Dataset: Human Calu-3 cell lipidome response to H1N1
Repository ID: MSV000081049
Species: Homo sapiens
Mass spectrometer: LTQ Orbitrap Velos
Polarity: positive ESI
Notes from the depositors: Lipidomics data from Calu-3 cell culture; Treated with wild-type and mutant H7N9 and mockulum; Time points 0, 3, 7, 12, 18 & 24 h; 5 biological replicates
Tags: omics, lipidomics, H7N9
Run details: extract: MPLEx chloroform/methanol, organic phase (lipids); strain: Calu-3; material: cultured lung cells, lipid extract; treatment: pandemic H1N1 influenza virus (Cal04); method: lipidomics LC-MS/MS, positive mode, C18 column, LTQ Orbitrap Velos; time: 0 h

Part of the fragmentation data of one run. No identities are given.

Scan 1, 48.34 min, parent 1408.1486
m/z 704.576, intensità 999
m/z 887.650, intensità 844
m/z 703.553, intensità 815
m/z 886.629, intensità 435
m/z 705.587, intensità 382
m/z 888.689, intensità 360
m/z 718.540, intensità 55
m/z 686.658, intensità 38
m/z 717.542, intensità 35
m/z 719.671, intensità 24

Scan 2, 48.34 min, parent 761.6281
m/z 184.024, intensità 999
m/z 703.696, intensità 615
m/z 576.653, intensità 325
m/z 185.141, intensità 249
m/z 663.460, intensità 108
m/z 743.294, intensità 69
m/z 622.092, intensità 63
m/z 701.683, intensità 63
m/z 743.928, intensità 59
m/z 660.873, intensità 51

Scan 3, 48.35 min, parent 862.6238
m/z 844.689, intensità 999
m/z 677.712, intensità 144
m/z 520.576, intensità 90
m/z 803.558, intensità 54
m/z 845.666, intensità 47
m/z 538.378, intensità 41
m/z 819.447, intensità 35
m/z 264.272, intensità 34
m/z 804.745, intensità 31
m/z 618.393, intensità 29

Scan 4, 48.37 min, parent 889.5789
m/z 629.708, intensità 999
m/z 871.608, intensità 471
m/z 605.373, intensità 88
m/z 765.544, intensità 54
m/z 757.644, intensità 52
m/z 647.508, intensità 51
m/z 706.684, intensità 49
m/z 639.124, intensità 47
m/z 872.414, intensità 47
m/z 830.688, intensità 46

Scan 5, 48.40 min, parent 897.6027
m/z 637.646, intensità 999
m/z 879.389, intensità 344
m/z 838.940, intensità 332
m/z 615.668, intensità 314
m/z 880.381, intensità 299
m/z 769.571, intensità 233
m/z 811.623, intensità 204
m/z 712.680, intensità 165
m/z 638.665, intensità 157
m/z 837.556, intensità 153

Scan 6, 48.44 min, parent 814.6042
m/z 184.053, intensità 999
m/z 479.030, intensità 606
m/z 750.548, intensità 407
m/z 575.385, intensità 352
m/z 807.203, intensità 334
m/z 433.481, intensità 310
m/z 631.552, intensità 248
m/z 656.422, intensità 235
m/z 755.624, intensità 225
m/z 531.629, intensità 212

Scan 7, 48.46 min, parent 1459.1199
m/z 939.591, intensità 999
m/z 756.564, intensità 768
m/z 703.561, intensità 538
m/z 940.609, intensità 339
m/z 757.558, intensità 213
m/z 704.644, intensità 114
m/z 770.599, intensità 110
m/z 1199.852, intensità 46
m/z 717.665, intensità 36
m/z 771.613, intensità 33

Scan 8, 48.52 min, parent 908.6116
m/z 329.960, intensità 999
m/z 389.033, intensità 902
m/z 184.073, intensità 762
m/z 328.959, intensità 487
m/z 388.032, intensità 366
m/z 330.961, intensità 357
m/z 390.033, intensità 328
m/z 707.454, intensità 131
m/z 283.020, intensità 105
m/z 708.465, intensità 101

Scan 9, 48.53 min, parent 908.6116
m/z 849.521, intensità 999
m/z 389.076, intensità 322
m/z 388.019, intensità 223
m/z 725.436, intensità 175
m/z 329.954, intensità 135
m/z 850.515, intensità 110
m/z 890.706, intensità 90
m/z 891.575, intensità 68
m/z 848.711, intensità 64
m/z 328.951, intensità 59

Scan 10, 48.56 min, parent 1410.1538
m/z 184.073, intensità 999
m/z 185.077, intensità 221
m/z 186.077, intensità 123
m/z 125.000, intensità 53
m/z 1297.877, intensità 19
m/z 104.107, intensità 18
m/z 98.984, intensità 14
m/z 187.081, intensità 13

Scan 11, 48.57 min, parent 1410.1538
m/z 705.615, intensità 999
m/z 704.673, intensità 865
m/z 888.725, intensità 739
m/z 889.692, intensità 738
m/z 706.620, intensità 644
m/z 890.693, intensità 368
m/z 887.677, intensità 326
m/z 707.563, intensità 262
m/z 703.596, intensità 240
m/z 886.591, intensità 68

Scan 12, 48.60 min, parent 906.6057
m/z 847.704, intensità 999
m/z 429.039, intensità 460
m/z 848.454, intensità 423
m/z 676.552, intensità 386
m/z 388.013, intensità 325
m/z 371.007, intensità 310
m/z 790.605, intensità 275
m/z 898.363, intensità 272
m/z 888.795, intensità 255
m/z 729.465, intensità 254

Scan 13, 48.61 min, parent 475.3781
m/z 289.159, intensità 999
m/z 317.120, intensità 751
m/z 303.137, intensità 692
m/z 141.078, intensità 541
m/z 169.110, intensità 383
m/z 155.084, intensità 381
m/z 99.090, intensità 277
m/z 307.224, intensità 276
m/z 113.113, intensità 211
m/z 321.271, intensità 182

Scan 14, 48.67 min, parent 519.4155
m/z 264.320, intensità 999
m/z 265.249, intensità 913
m/z 460.536, intensità 90
m/z 401.264, intensità 82
m/z 349.432, intensità 57
m/z 297.252, intensità 36
m/z 247.266, intensità 31
m/z 477.287, intensità 22

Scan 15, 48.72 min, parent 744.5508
m/z 184.045, intensità 999
m/z 736.528, intensità 96
m/z 185.078, intensità 69
m/z 686.604, intensità 58
m/z 685.662, intensità 52
m/z 727.720, intensità 47
m/z 716.188, intensità 35
m/z 621.631, intensità 33
m/z 728.785, intensità 32
m/z 687.803, intensità 30

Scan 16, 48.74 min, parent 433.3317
m/z 98.984, intensità 999
m/z 210.950, intensità 328
m/z 208.953, intensità 261
m/z 149.023, intensità 62
m/z 320.919, intensità 62
m/z 212.946, intensità 42
m/z 322.917, intensità 40

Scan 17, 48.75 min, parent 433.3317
m/z 345.107, intensità 999
m/z 415.366, intensità 338
m/z 416.378, intensità 311
m/z 275.176, intensità 245
m/z 418.158, intensità 237
m/z 419.266, intensità 182
m/z 283.277, intensità 139
m/z 320.965, intensità 111
m/z 126.990, intensità 104
m/z 136.989, intensità 100

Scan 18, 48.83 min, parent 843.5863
m/z 825.590, intensità 999
m/z 784.485, intensità 690
m/z 519.351, intensità 511
m/z 250.086, intensità 408
m/z 367.329, intensità 385
m/z 766.572, intensità 383
m/z 783.614, intensità 345
m/z 745.381, intensità 307
m/z 706.679, intensità 295
m/z 369.004, intensità 289

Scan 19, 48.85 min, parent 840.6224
m/z 822.658, intensità 999
m/z 823.666, intensità 558
m/z 655.726, intensità 458
m/z 184.062, intensità 447
m/z 781.510, intensità 443
m/z 753.492, intensità 353
m/z 742.577, intensità 254
m/z 766.374, intensità 219
m/z 579.879, intensità 199
m/z 784.693, intensità 193

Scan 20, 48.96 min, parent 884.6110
m/z 184.073, intensità 999
m/z 884.607, intensità 251
m/z 185.077, intensità 21
m/z 125.000, intensità 20
m/z 104.107, intensità 16
m/z 283.018, intensità 12
m/z 98.984, intensità 11
m/z 753.893, intensità 11
m/z 512.834, intensità 10

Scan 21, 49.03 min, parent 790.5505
m/z 692.564, intensità 999
m/z 772.687, intensità 697
m/z 731.662, intensità 694
m/z 636.657, intensità 354
m/z 184.073, intensità 315
m/z 384.236, intensità 290
m/z 605.480, intensità 280
m/z 782.589, intensità 175
m/z 703.349, intensità 172
m/z 732.603, intensità 170

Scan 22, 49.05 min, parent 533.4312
m/z 515.529, intensità 999
m/z 393.281, intensità 640
m/z 516.349, intensità 350
m/z 253.078, intensità 295
m/z 524.805, intensità 265
m/z 457.408, intensità 140
m/z 473.573, intensità 130
m/z 497.538, intensità 96
m/z 291.325, intensità 89
m/z 459.222, intensità 87

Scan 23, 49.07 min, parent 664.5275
m/z 184.017, intensità 999
m/z 664.525, intensità 268
m/z 518.444, intensità 30
m/z 646.606, intensità 24
m/z 647.491, intensità 20
m/z 608.400, intensità 18
m/z 629.553, intensità 14
m/z 345.164, intensità 14
m/z 517.570, intensità 11
m/z 621.591, intensità 11

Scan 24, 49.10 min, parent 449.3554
m/z 431.336, intensità 999
m/z 393.188, intensità 469
m/z 365.172, intensità 260
m/z 290.750, intensità 205
m/z 348.881, intensità 185
m/z 403.241, intensità 174
m/z 217.069, intensità 157
m/z 419.011, intensità 157
m/z 446.762, intensità 157
m/z 123.153, intensità 89

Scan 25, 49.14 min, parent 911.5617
m/z 651.577, intensità 999
m/z 282.998, intensità 446
m/z 629.604, intensità 204
m/z 669.640, intensità 41
m/z 652.206, intensità 31
m/z 627.356, intensità 18
m/z 264.988, intensità 13
m/z 341.262, intensità 13
m/z 652.956, intensità 11
m/z 893.661, intensità 11

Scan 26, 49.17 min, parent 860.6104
m/z 184.073, intensità 999
m/z 207.998, intensità 515
m/z 185.077, intensità 141
m/z 675.529, intensità 130
m/z 120.966, intensità 112
m/z 653.547, intensità 94
m/z 262.050, intensità 69
m/z 283.018, intensità 64
m/z 186.077, intensità 48
m/z 125.000, intensità 38

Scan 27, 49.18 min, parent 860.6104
m/z 860.610, intensità 999
m/z 675.539, intensità 219
m/z 653.846, intensità 114
m/z 842.761, intensità 113
m/z 830.765, intensità 113
m/z 184.035, intensità 90
m/z 718.947, intensità 77
m/z 437.274, intensità 75
m/z 592.370, intensità 74
m/z 717.917, intensità 73

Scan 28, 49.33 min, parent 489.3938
m/z 335.405, intensità 999
m/z 486.162, intensità 789
m/z 429.283, intensità 773
m/z 418.276, intensità 651
m/z 433.281, intensità 548
m/z 430.247, intensità 476
m/z 336.175, intensità 446
m/z 442.739, intensità 442
m/z 323.292, intensità 438
m/z 139.179, intensità 422

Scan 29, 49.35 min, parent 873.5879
m/z 184.073, intensità 999
m/z 283.263, intensità 628
m/z 283.018, intensità 447
m/z 284.266, intensità 350
m/z 185.076, intensità 126
m/z 873.583, intensità 62
m/z 285.022, intensità 59
m/z 269.227, intensità 50
m/z 284.022, intensità 50
m/z 591.523, intensità 41

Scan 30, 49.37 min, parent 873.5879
m/z 873.597, intensità 999
m/z 283.094, intensità 247
m/z 855.661, intensità 152
m/z 613.622, intensità 140
m/z 591.606, intensità 130
m/z 786.542, intensità 123
m/z 284.149, intensità 71
m/z 813.763, intensità 66
m/z 617.311, intensità 56
m/z 814.555, intensità 52

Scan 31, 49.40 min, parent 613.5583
m/z 269.189, intensità 999
m/z 203.087, intensità 285
m/z 287.171, intensità 269
m/z 309.228, intensità 204
m/z 271.131, intensità 128
m/z 327.348, intensità 126
m/z 381.377, intensità 125
m/z 557.398, intensità 100
m/z 343.207, intensità 94
m/z 253.304, intensità 85

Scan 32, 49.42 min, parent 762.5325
m/z 577.564, intensità 999
m/z 183.952, intensità 379
m/z 621.409, intensità 67
m/z 744.525, intensità 67
m/z 184.963, intensità 43
m/z 719.492, intensità 41
m/z 703.495, intensità 33
m/z 664.443, intensità 26
m/z 508.464, intensità 16
m/z 625.565, intensità 14

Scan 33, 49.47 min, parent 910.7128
m/z 283.019, intensità 999
m/z 184.073, intensità 235
m/z 629.554, intensità 107
m/z 651.529, intensità 74
m/z 330.960, intensità 73
m/z 343.193, intensità 51
m/z 767.489, intensità 43
m/z 390.037, intensità 33
m/z 341.307, intensità 26
m/z 265.008, intensità 20

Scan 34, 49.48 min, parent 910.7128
m/z 651.576, intensità 999
m/z 650.625, intensità 582
m/z 282.912, intensità 474
m/z 851.438, intensità 219
m/z 629.682, intensità 208
m/z 343.202, intensità 132
m/z 767.498, intensità 118
m/z 893.857, intensità 117
m/z 628.524, intensità 112
m/z 892.627, intensità 78

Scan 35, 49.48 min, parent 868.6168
m/z 184.073, intensità 999
m/z 207.998, intensità 185
m/z 685.435, intensità 100
m/z 184.198, intensità 61
m/z 678.978, intensità 60
m/z 335.172, intensità 59
m/z 125.962, intensità 57
m/z 404.404, intensità 56
m/z 722.630, intensità 55
m/z 154.086, intensità 54

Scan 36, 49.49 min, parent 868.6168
m/z 850.598, intensità 999
m/z 809.798, intensità 686
m/z 781.605, intensità 429
m/z 685.416, intensità 413
m/z 584.232, intensità 382
m/z 808.624, intensità 263
m/z 812.292, intensità 257
m/z 683.572, intensità 230
m/z 611.655, intensità 224
m/z 766.792, intensità 209

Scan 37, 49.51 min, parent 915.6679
m/z 897.706, intensità 999
m/z 469.354, intensità 538
m/z 753.594, intensità 480
m/z 855.584, intensità 350
m/z 655.434, intensità 321
m/z 728.640, intensità 283
m/z 896.830, intensità 258
m/z 673.640, intensità 244
m/z 910.582, intensità 230
m/z 298.949, intensità 230

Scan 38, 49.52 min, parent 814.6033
m/z 796.725, intensità 999
m/z 729.695, intensità 803
m/z 716.541, intensità 668
m/z 184.080, intensità 623
m/z 631.584, intensità 266
m/z 718.069, intensità 255
m/z 548.147, intensità 247
m/z 727.443, intensità 246
m/z 666.683, intensità 209
m/z 770.685, intensità 208

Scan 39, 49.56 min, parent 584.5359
m/z 567.439, intensità 999
m/z 566.286, intensità 366
m/z 526.431, intensità 319
m/z 371.216, intensità 259
m/z 524.233, intensità 179
m/z 576.516, intensità 160
m/z 549.393, intensità 150
m/z 548.314, intensità 98
m/z 516.968, intensità 73
m/z 444.044, intensità 69

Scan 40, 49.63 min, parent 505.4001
m/z 487.465, intensità 999
m/z 505.400, intensità 641
m/z 488.395, intensità 129
m/z 445.304, intensità 109
m/z 283.334, intensità 82
m/z 432.342, intensità 76
m/z 311.339, intensità 75
m/z 270.990, intensità 74
m/z 379.049, intensità 72
m/z 151.100, intensità 56

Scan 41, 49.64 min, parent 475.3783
m/z 289.134, intensità 999
m/z 317.151, intensità 902
m/z 303.198, intensità 613
m/z 141.164, intensità 501
m/z 169.115, intensità 388
m/z 155.068, intensità 358
m/z 307.192, intensità 230
m/z 113.053, intensità 149
m/z 335.264, intensità 137
m/z 321.163, intensità 135

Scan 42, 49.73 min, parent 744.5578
m/z 183.971, intensità 999
m/z 686.555, intensità 344
m/z 685.535, intensità 167
m/z 184.996, intensità 98
m/z 621.452, intensità 86
m/z 684.271, intensità 22
m/z 463.192, intensità 19
m/z 724.599, intensità 18
m/z 736.471, intensità 16
m/z 603.616, intensità 16

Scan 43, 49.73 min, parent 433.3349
m/z 98.984, intensità 999
m/z 210.950, intensità 270
m/z 208.953, intensità 201
m/z 320.919, intensità 39
m/z 322.916, intensità 34
m/z 212.947, intensità 31
m/z 172.977, intensità 11

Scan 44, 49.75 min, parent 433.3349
m/z 320.876, intensità 999
m/z 322.963, intensità 698
m/z 289.049, intensità 78
m/z 322.004, intensità 71
m/z 210.971, intensità 69
m/z 416.373, intensità 63
m/z 318.983, intensità 59
m/z 343.082, intensità 53
m/z 415.711, intensità 42
m/z 293.359, intensità 35

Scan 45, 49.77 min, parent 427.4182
m/z 269.287, intensità 999
m/z 409.335, intensità 733
m/z 329.288, intensità 406
m/z 345.037, intensità 211
m/z 371.205, intensità 210
m/z 381.270, intensità 158
m/z 313.273, intensità 152
m/z 213.162, intensità 150
m/z 139.164, intensità 149
m/z 179.202, intensità 149

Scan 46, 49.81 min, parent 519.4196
m/z 501.326, intensità 999
m/z 502.779, intensità 649
m/z 417.317, intensità 453
m/z 384.331, intensità 343
m/z 457.426, intensità 329
m/z 341.266, intensità 294
m/z 511.241, intensità 288
m/z 281.236, intensità 189
m/z 503.415, intensità 186
m/z 487.809, intensità 185

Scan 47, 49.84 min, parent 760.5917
m/z 184.007, intensità 999
m/z 702.662, intensità 146
m/z 684.574, intensità 118
m/z 575.554, intensità 118
m/z 701.529, intensità 41
m/z 324.302, intensità 36
m/z 742.636, intensità 34
m/z 683.609, intensità 34
m/z 505.067, intensità 25
m/z 561.619, intensità 21

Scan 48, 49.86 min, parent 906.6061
m/z 888.638, intensità 999
m/z 889.842, intensità 467
m/z 502.422, intensità 420
m/z 846.703, intensità 409
m/z 355.143, intensità 382
m/z 744.692, intensità 381
m/z 897.752, intensità 356
m/z 847.850, intensità 315
m/z 825.870, intensità 262
m/z 671.152, intensità 211

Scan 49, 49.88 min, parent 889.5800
m/z 283.044, intensità 999
m/z 629.671, intensità 873
m/z 607.436, intensità 458
m/z 284.046, intensità 419
m/z 871.718, intensità 297
m/z 830.672, intensità 195
m/z 872.419, intensità 165
m/z 628.662, intensità 157
m/z 285.068, intensità 150
m/z 479.155, intensità 86

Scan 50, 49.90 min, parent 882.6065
m/z 864.516, intensità 999
m/z 715.690, intensità 417
m/z 605.536, intensità 352
m/z 823.723, intensità 261
m/z 644.287, intensità 241
m/z 184.132, intensità 225
m/z 590.472, intensità 213
m/z 840.703, intensità 194
m/z 504.603, intensità 194
m/z 597.873, intensità 190

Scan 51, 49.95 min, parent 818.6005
m/z 635.560, intensità 999
m/z 800.543, intensità 841
m/z 561.512, intensità 581
m/z 184.115, intensità 410
m/z 577.441, intensità 323
m/z 759.482, intensità 287
m/z 801.675, intensità 279
m/z 809.216, intensità 232
m/z 562.556, intensità 228
m/z 786.614, intensità 208

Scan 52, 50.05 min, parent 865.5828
m/z 439.375, intensità 999
m/z 821.431, intensità 794
m/z 753.601, intensità 787
m/z 849.554, intensità 667
m/z 648.513, intensità 662
m/z 773.210, intensità 606
m/z 797.678, intensità 603
m/z 502.337, intensità 590
m/z 707.539, intensità 552
m/z 536.888, intensità 448

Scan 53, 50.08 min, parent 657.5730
m/z 372.331, intensità 999
m/z 373.333, intensità 634
m/z 342.358, intensità 495
m/z 341.306, intensità 398
m/z 371.304, intensità 379
m/z 343.335, intensità 343
m/z 203.135, intensità 290
m/z 639.460, intensità 275
m/z 298.274, intensità 219
m/z 268.230, intensità 216

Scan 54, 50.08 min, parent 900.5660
m/z 283.018, intensità 999
m/z 184.073, intensità 919
m/z 284.021, intensità 118
m/z 341.305, intensità 80
m/z 640.536, intensità 77
m/z 618.557, intensità 66
m/z 106.865, intensità 44
m/z 342.311, intensità 38
m/z 173.940, intensità 35
m/z 119.882, intensità 34

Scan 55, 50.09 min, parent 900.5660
m/z 640.707, intensità 999
m/z 282.920, intensità 443
m/z 618.660, intensità 264
m/z 639.601, intensità 191
m/z 284.023, intensità 79
m/z 184.070, intensità 74
m/z 617.569, intensità 72
m/z 883.005, intensità 71
m/z 881.946, intensità 62
m/z 854.747, intensità 55

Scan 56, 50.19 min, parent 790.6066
m/z 183.961, intensità 999
m/z 692.491, intensità 810
m/z 731.467, intensità 438
m/z 772.728, intensità 292
m/z 605.688, intensità 254
m/z 773.518, intensità 175
m/z 760.684, intensità 130
m/z 591.333, intensità 101
m/z 693.775, intensità 92
m/z 649.676, intensità 83

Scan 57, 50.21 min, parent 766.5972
m/z 183.979, intensità 999
m/z 668.558, intensità 165
m/z 707.415, intensità 129
m/z 749.601, intensità 59
m/z 625.625, intensità 57
m/z 748.490, intensità 41
m/z 583.600, intensità 33
m/z 528.412, intensità 18
m/z 624.834, intensità 13
m/z 708.618, intensità 12

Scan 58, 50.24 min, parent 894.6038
m/z 876.756, intensità 999
m/z 877.647, intensità 851
m/z 634.632, intensità 588
m/z 682.731, intensità 528
m/z 835.790, intensità 506
m/z 614.059, intensità 305
m/z 793.812, intensità 289
m/z 754.577, intensità 238
m/z 771.502, intensità 235
m/z 526.306, intensità 232

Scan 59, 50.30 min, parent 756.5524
m/z 184.005, intensità 999
m/z 696.529, intensità 676
m/z 697.514, intensità 330
m/z 695.730, intensità 89
m/z 572.543, intensità 87
m/z 573.602, intensità 52
m/z 738.703, intensità 17
m/z 571.549, intensità 16
m/z 698.413, intensità 14
m/z 739.653, intensità 13

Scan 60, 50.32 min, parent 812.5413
m/z 794.523, intensità 999
m/z 183.995, intensità 317
m/z 714.529, intensità 290
m/z 804.380, intensità 184
m/z 780.604, intensità 169
m/z 754.654, intensità 144
m/z 605.685, intensità 143
m/z 717.521, intensità 133
m/z 584.176, intensità 133
m/z 528.207, intensità 114
